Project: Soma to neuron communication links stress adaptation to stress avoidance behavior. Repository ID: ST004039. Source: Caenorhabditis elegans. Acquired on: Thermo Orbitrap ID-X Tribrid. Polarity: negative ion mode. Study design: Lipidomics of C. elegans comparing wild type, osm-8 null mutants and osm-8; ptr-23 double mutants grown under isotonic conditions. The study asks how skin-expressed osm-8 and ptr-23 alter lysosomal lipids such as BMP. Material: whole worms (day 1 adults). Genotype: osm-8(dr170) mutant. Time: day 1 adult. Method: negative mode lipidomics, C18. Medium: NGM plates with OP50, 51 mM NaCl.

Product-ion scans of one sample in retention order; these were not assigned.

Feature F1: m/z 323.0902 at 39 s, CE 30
229.786 = 710, 121.013 = 626, 84.864 = 692, 61.988 = 1000

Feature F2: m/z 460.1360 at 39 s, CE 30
309.549 = 64, 286.902 = 73, 228.945 = 61, 142.197 = 56, 104.504 = 59, 97.442 = 55, 64.875 = 70, 61.988 = 1000, 56.125 = 64

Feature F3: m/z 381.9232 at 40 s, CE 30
233.907 = 818, 160.842 = 892, 113.146 = 152, 93.975 = 124, 61.988 = 1000

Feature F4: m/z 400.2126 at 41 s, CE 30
400.214 = 1000, 186.086 = 299, 61.989 = 542, 59.014 = 566

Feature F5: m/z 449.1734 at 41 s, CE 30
221.081 = 351, 122.842 = 361, 89.921 = 325, 87.029 = 331, 61.988 = 1000

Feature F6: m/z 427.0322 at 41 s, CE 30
373.045 = 423, 357.016 = 483, 299.027 = 1000, 61.988 = 287, 59.014 = 307

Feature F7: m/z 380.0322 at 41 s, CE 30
194.580 = 71, 142.438 = 62, 61.988 = 1000

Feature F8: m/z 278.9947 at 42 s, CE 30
221.083 = 1000, 131.025 = 779

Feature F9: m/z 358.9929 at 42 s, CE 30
358.993 = 802, 134.859 = 163, 120.043 = 147, 61.988 = 436, 59.014 = 1000

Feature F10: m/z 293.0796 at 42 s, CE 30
277.885 = 475, 193.159 = 623, 189.876 = 431, 119.947 = 1000, 92.928 = 917, 83.051 = 449, 61.988 = 661

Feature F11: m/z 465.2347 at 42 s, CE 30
465.237 = 1000, 333.198 = 390, 221.281 = 380, 221.081 = 699, 131.162 = 369, 71.050 = 323, 61.988 = 804

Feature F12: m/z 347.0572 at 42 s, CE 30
150.158 = 233, 138.005 = 196, 112.065 = 188, 63.033 = 226, 61.989 = 416, 59.014 = 1000, 51.939 = 224

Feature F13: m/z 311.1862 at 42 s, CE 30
293.069 = 1000, 279.086 = 586, 267.199 = 605, 205.201 = 571, 173.958 = 608, 131.152 = 647, 120.002 = 587, 119.947 = 705, 61.988 = 766, 59.014 = 652

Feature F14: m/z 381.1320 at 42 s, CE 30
354.885 = 254, 299.030 = 287, 261.300 = 262, 119.992 = 239, 63.919 = 263, 61.988 = 1000, 59.014 = 342

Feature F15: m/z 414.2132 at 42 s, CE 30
303.004 = 193, 99.009 = 1000, 81.928 = 193, 61.988 = 247

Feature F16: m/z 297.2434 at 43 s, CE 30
297.244 = 1000, 59.014 = 118

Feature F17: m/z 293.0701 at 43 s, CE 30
293.069 = 1000, 216.988 = 120, 215.936 = 115, 59.014 = 187

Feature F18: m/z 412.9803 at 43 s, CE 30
278.605 = 348, 186.034 = 382, 118.734 = 357, 78.776 = 333, 66.473 = 365, 59.014 = 1000, 54.044 = 362

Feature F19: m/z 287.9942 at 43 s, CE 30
209.753 = 204, 137.115 = 150, 107.064 = 160, 61.988 = 159, 59.014 = 1000

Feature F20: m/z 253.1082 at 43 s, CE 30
253.109 = 246, 209.155 = 1000, 196.004 = 201, 171.891 = 191, 171.103 = 496, 167.068 = 187, 57.007 = 194

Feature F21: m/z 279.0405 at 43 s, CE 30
261.113 = 382, 221.081 = 654, 115.040 = 1000, 59.014 = 515

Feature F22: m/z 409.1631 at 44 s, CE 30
382.419 = 1000, 61.756 = 806, 53.062 = 821

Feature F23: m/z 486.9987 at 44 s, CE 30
352.284 = 467, 115.039 = 567, 101.917 = 415, 97.891 = 477, 85.963 = 415, 59.014 = 1000

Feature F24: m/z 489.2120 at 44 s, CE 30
201.689 = 273, 66.508 = 266, 64.120 = 284, 63.989 = 282, 59.014 = 1000, 56.385 = 291

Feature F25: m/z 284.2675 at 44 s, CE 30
284.267 = 1000, 121.029 = 105, 94.198 = 80, 59.014 = 422

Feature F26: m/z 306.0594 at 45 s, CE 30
225.008 = 87, 142.021 = 461, 141.017 = 498, 110.992 = 93, 61.989 = 383, 60.017 = 125, 59.014 = 1000

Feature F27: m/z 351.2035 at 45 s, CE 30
351.204 = 1000, 109.841 = 43, 90.941 = 43

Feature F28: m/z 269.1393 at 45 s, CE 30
59.014 = 1000

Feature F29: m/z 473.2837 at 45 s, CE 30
473.283 = 33, 59.014 = 1000

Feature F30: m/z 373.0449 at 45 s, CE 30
358.016 = 1000, 226.008 = 137, 199.176 = 110, 83.118 = 131, 59.014 = 355

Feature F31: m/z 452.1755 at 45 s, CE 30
344.270 = 814, 241.308 = 1000, 89.433 = 738, 83.937 = 825

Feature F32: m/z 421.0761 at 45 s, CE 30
390.291 = 574, 152.117 = 526, 141.016 = 673, 113.062 = 537, 59.014 = 1000

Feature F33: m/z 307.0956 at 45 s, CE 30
225.008 = 883, 143.022 = 187, 141.017 = 265, 139.934 = 172, 118.875 = 162, 74.047 = 198, 59.014 = 1000

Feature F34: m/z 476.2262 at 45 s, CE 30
271.340 = 423, 221.082 = 706, 125.928 = 396, 113.061 = 554, 97.066 = 555, 59.014 = 1000

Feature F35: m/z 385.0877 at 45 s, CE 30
342.931 = 33, 309.226 = 35, 303.084 = 109, 293.316 = 33, 221.082 = 1000, 177.091 = 74, 155.069 = 67, 149.098 = 47, 141.017 = 38, 84.875 = 33, 59.014 = 123

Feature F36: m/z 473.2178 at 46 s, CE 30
59.014 = 1000

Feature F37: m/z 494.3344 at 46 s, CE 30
494.335 = 1000, 328.021 = 92, 221.084 = 134, 135.760 = 64, 107.523 = 73, 70.220 = 69, 70.215 = 73, 54.357 = 76

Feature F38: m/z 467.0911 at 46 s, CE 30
322.098 = 81, 303.085 = 100, 221.082 = 1000, 141.017 = 262, 80.870 = 72, 59.014 = 241, 53.040 = 69

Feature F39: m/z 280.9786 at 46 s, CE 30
237.186 = 469, 59.014 = 1000

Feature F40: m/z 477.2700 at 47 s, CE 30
271.722 = 355, 221.083 = 898, 157.089 = 309, 155.109 = 347, 153.202 = 367, 143.955 = 316, 106.009 = 322, 97.066 = 575, 59.014 = 1000

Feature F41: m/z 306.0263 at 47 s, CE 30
225.007 = 173, 141.017 = 171, 118.879 = 140, 61.988 = 800, 59.014 = 1000

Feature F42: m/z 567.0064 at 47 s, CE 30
550.964 = 400, 221.083 = 1000, 205.965 = 376, 141.017 = 857

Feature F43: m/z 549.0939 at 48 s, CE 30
542.945 = 298, 540.117 = 341, 466.106 = 341, 222.136 = 290, 221.082 = 1000, 182.803 = 302, 150.921 = 351, 141.018 = 546, 103.950 = 281

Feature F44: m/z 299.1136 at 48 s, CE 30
283.997 = 65, 282.995 = 1000, 281.017 = 31, 217.003 = 117, 150.989 = 69, 143.902 = 30, 101.059 = 31, 96.880 = 26, 59.014 = 184

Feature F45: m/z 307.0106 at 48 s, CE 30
225.008 = 949, 102.168 = 276, 70.181 = 230, 61.988 = 307, 61.612 = 232, 59.014 = 1000, 55.308 = 299

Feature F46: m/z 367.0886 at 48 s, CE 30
367.089 = 1000, 351.057 = 180, 178.807 = 158, 59.014 = 219

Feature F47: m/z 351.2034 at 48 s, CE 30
299.028 = 1000, 189.523 = 873, 81.128 = 745, 52.906 = 853

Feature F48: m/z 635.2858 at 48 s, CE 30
437.277 = 122, 221.081 = 1000, 111.105 = 134, 86.977 = 126

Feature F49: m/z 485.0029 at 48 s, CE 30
338.360 = 255, 221.082 = 528, 164.072 = 1000, 87.009 = 258, 59.014 = 672

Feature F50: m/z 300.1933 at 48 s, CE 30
284.994 = 411, 283.995 = 1000, 187.969 = 123, 83.954 = 137, 61.988 = 169, 59.014 = 354

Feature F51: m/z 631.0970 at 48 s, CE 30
398.129 = 874, 248.007 = 970, 166.388 = 1000

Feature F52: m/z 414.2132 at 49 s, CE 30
163.348 = 96, 161.220 = 78, 124.798 = 84, 99.009 = 1000, 88.974 = 84, 72.785 = 84, 59.014 = 108

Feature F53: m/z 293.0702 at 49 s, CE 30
293.070 = 1000, 251.067 = 105, 221.157 = 110, 193.159 = 189, 149.854 = 103, 60.887 = 103, 59.014 = 299

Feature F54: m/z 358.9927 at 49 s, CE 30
358.995 = 805, 342.965 = 218, 299.027 = 279, 171.156 = 98, 171.036 = 89, 146.092 = 116, 72.076 = 103, 59.014 = 1000

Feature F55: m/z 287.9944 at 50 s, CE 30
249.959 = 65, 215.123 = 65, 148.187 = 75, 59.014 = 1000

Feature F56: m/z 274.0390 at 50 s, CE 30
274.039 = 1000, 75.999 = 37, 59.084 = 37, 59.014 = 129

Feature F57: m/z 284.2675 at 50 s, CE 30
284.268 = 1000, 266.170 = 105, 173.790 = 102, 79.942 = 95, 59.014 = 899

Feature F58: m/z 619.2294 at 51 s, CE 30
567.906 = 113, 334.631 = 105, 221.081 = 1000, 210.590 = 110, 158.975 = 109, 87.339 = 125

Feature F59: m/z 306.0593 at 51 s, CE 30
225.007 = 634, 191.206 = 274, 61.988 = 1000, 59.014 = 649

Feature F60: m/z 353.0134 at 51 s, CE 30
299.027 = 1000, 281.945 = 402, 225.007 = 606, 118.885 = 450, 100.889 = 410, 59.014 = 753, 52.973 = 409
